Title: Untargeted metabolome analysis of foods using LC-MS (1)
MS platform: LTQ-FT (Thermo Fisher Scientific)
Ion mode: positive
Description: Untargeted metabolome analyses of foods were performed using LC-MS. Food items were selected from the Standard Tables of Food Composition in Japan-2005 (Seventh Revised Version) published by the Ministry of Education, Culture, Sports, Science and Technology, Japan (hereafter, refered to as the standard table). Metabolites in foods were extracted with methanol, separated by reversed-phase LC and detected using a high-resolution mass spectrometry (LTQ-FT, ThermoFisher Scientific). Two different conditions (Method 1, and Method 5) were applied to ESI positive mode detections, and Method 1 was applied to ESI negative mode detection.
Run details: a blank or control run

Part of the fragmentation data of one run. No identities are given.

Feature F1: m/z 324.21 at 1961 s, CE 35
268.22 100
212.10 6

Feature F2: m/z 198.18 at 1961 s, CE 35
198.14 12
181.08 12
180.09 37
170.06 25
163.07 21
157.17 34
152.18 7
139.11 14
138.05 12
128.11 19
125.12 27
121.01 100
115.11 5
113.98 25
111.26 7
107.02 58
104.83 5
100.03 5
99.06 7
97.03 83
96.10 6
94.98 41
85.87 41
84.21 13
82.94 46
81.00 56
79.07 12
71.09 15
68.89 19
59.96 6

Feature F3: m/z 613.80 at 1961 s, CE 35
595.75 55
567.03 32
497.73 14
375.30 100

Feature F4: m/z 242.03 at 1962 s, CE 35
224.28 19
210.14 5
200.86 100
171.99 3

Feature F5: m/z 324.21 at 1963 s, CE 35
268.21 100
212.15 3

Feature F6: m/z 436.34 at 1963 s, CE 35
417.96 3
398.89 6
395.02 3
391.19 100
390.31 10
325.49 9
278.75 3
235.34 3

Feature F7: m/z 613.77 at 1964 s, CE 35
613.79 72
577.17 100

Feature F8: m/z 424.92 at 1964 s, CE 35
407.11 51
388.38 93
383.96 18
365.46 100
255.34 53

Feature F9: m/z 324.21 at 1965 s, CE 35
268.23 100
212.24 4

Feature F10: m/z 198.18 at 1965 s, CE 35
187.04 19
181.33 22
180.00 47
177.59 6
156.94 57
154.27 3
153.06 2
144.26 8
141.98 9
139.04 7
135.06 24
133.04 4
128.14 17
125.10 19
124.20 6
123.01 10
120.91 35
114.09 10
110.90 37
109.15 4
107.03 48
100.01 19
96.94 100
95.00 18
92.91 15
91.09 2
85.85 25
83.82 3
82.85 47
82.05 9
80.92 18
78.98 7
71.91 18
71.01 3
68.81 20
67.26 3

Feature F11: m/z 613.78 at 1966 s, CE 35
604.10 100
594.97 64
548.43 29
531.97 36
376.14 12
187.43 60

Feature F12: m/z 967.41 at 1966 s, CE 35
940.99 53
903.29 100
